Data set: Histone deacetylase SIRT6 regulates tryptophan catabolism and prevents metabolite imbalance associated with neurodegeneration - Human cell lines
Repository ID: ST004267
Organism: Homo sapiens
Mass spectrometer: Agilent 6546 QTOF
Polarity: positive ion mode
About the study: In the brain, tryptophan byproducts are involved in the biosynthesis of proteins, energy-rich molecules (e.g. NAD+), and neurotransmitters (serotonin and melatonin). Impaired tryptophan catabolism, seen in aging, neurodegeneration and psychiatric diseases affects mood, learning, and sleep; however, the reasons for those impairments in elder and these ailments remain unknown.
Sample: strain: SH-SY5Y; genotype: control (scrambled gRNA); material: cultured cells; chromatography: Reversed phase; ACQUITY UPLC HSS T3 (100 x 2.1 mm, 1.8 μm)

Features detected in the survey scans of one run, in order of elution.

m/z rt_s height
423.742 1073 3.7e4
952.462 1073 3.3e4
144.957 1073 3.3e4
94.045 1073 2.9e4
295.881 1073 2.5e4
324.883 1073 2.3e4
336.907 1073 2.1e4
322.886 1073 2.0e4
829.864 1073 1.6e4
204.991 1073 1.6e4
178.949 1073 1.6e4
444.255 1073 1.6e4
113.518 1073 1.6e4
866.881 1073 1.6e4
82.537 1073 1.4e4
535.939 1073 1.4e4
98.961 1074 1.0e5
101.964 1074 9.0e4
71.990 1074 6.4e4
138.980 1074 5.8e4
74.032 1074 5.8e4
126.960 1074 5.6e4
100.957 1074 4.3e4
114.016 1074 4.1e4
93.005 1074 3.9e4
202.996 1074 3.9e4
147.952 1074 3.6e4
126.967 1074 3.3e4
70.495 1074 2.8e4
71.492 1074 2.7e4
843.879 1074 2.6e4
72.990 1074 2.4e4
228.007 1074 2.4e4
140.975 1074 2.3e4
139.988 1074 2.2e4
115.964 1074 2.0e4
99.512 1074 2.0e4
97.953 1074 1.5e4
169.046 1074 1.5e4
825.898 1076 4.1e4
731.348 1076 2.8e4
534.939 1076 2.7e4
288.892 1076 2.1e4
829.930 1076 1.5e4
544.282 1077 4.7e4
84.959 1077 3.0e4
823.900 1077 1.9e4
550.935 1077 1.9e4
156.077 1077 1.5e4
943.476 1077 1.5e4
110.008 1078 1.1e5
195.993 1078 7.8e4
82.022 1078 6.6e4
102.034 1078 6.4e4
109.521 1078 4.3e4
154.967 1078 4.2e4
814.421 1078 4.0e4
171.959 1078 3.9e4
87.509 1078 3.8e4
800.406 1078 2.6e4
68.495 1078 2.5e4
83.517 1078 2.3e4
906.923 1078 1.9e4
834.898 1078 1.6e4
806.936 1079 9.1e4
792.918 1079 4.3e4
130.521 1079 2.1e4
538.292 1079 1.8e4
110.509 1079 1.8e4
808.930 1079 1.6e4
853.430 1079 1.4e4
945.951 1081 1.8e4
686.887 1081 1.5e4
797.937 1082 9.5e4
878.964 1082 5.3e4
947.453 1082 4.8e4
980.503 1082 2.5e4
695.386 1082 2.1e4
632.305 1082 1.9e4
708.398 1082 1.5e4
789.464 1083 3.5e4
204.086 1083 2.8e4
892.979 1083 2.6e4
811.951 1083 2.5e4
532.294 1083 2.2e4
910.486 1083 2.2e4
704.691 1083 2.0e4
801.944 1083 1.7e4
586.312 1083 1.6e4
814.967 1083 1.5e4
184.073 1084 6.1e4
938.459 1084 3.5e4
966.979 1084 3.3e4
924.502 1084 3.0e4
645.323 1084 1.5e4
786.934 1086 3.0e4
631.971 1086 1.9e4
706.933 1086 1.7e4
538.628 1086 1.6e4
773.944 1087 8.7e4
930.481 1087 3.5e4
933.507 1087 3.0e4
152.477 1087 3.0e4
348.070 1087 2.9e4
686.385 1087 2.0e4
800.950 1087 1.8e4
704.357 1087 1.8e4
745.249 1087 1.6e4
801.972 1087 1.5e4
692.917 1087 1.5e4
694.383 1088 6.0e4
890.654 1088 6.0e4
613.999 1088 3.2e4
787.927 1088 3.2e4
816.717 1088 3.0e4
967.982 1088 2.0e4
775.450 1088 1.8e4
116.524 1088 1.6e4
921.497 1088 1.5e4
868.951 1088 1.4e4
274.092 1089 2.1e4
454.154 1091 3.4e4
931.484 1091 2.4e4
810.377 1091 1.5e4
631.638 1091 1.4e4
919.492 1092 1.1e5
817.053 1092 3.3e4
891.658 1092 2.9e4
787.436 1092 2.4e4
918.686 1092 2.1e4
941.473 1092 1.9e4
292.102 1093 6.8e4
613.330 1093 4.7e4
920.997 1093 3.3e4
917.072 1093 1.5e4
907.724 1094 2.0e4
60.050 1096 1.9e4
907.055 1097 2.1e4
762.700 1097 1.6e4
875.395 1098 2.3e4
917.402 1099 1.9e4
875.729 1102 3.1e4
907.389 1103 2.4e4
876.065 1103 2.4e4
810.042 1103 1.4e4
758.348 1104 3.9e4
749.676 1104 3.0e4
916.398 1104 2.4e4
763.345 1107 2.1e4
282.910 1108 8.2e4
241.883 1108 4.4e4
758.013 1108 3.7e4
749.341 1108 2.8e4
165.983 1108 2.4e4
238.943 1108 1.4e4
764.014 1116 1.4e4
946.953 1121 2.8e4
631.303 1121 1.4e4
97.529 1122 1.8e4
946.451 1124 3.5e4
132.003 1126 1.4e4
77.015 1132 1.6e4
158.970 1142 4.0e4
69.494 1142 1.7e4
146.980 1144 4.6e4
131.930 1144 3.6e4
209.945 1144 1.7e4
199.029 1146 4.2e4
98.512 1146 3.7e4
285.893 1146 1.5e4
277.860 1147 1.4e4
200.994 1148 5.2e4
247.943 1148 2.1e4
97.969 1149 8.7e4
142.961 1149 5.3e4
318.886 1149 2.2e4
81.937 1151 8.1e4
139.963 1151 7.8e4
328.915 1151 3.2e4
180.989 1152 1.2e5
287.888 1152 1.0e5
110.521 1152 7.6e4
174.953 1152 5.1e4
113.963 1152 4.9e4
140.961 1152 4.6e4
67.996 1152 1.8e4
143.959 1153 2.9e4
72.937 1153 2.7e4
120.968 1153 1.5e4
99.010 1153 1.4e4
109.022 1154 4.5e4
147.970 1156 6.3e4
153.982 1156 5.8e4
109.943 1156 4.9e4
154.967 1156 3.3e4
148.473 1156 1.4e4
271.916 1157 1.6e4
304.891 1158 3.1e4
328.433 1158 1.8e4
185.987 1158 1.4e4
149.988 1160 9.3e4
186.981 1160 6.7e4
181.988 1160 6.1e4
112.956 1160 5.9e4
181.977 1160 2.1e4
349.448 1160 1.5e4
276.896 1160 1.4e4
96.011 1161 3.5e4
258.886 1161 1.6e4
140.951 1162 5.4e4
108.961 1162 1.7e4
348.946 1163 5.3e4
127.457 1163 3.0e4
150.989 1163 1.5e4
127.961 1165 2.2e4
124.956 1167 1.5e4
138.480 1168 1.8e4
351.435 1171 2.8e4
357.448 1171 2.0e4
98.008 1171 1.6e4
371.949 1175 1.5e4
125.964 1180 1.5e4
336.935 1186 1.6e4
118.094 1195 3.5e4
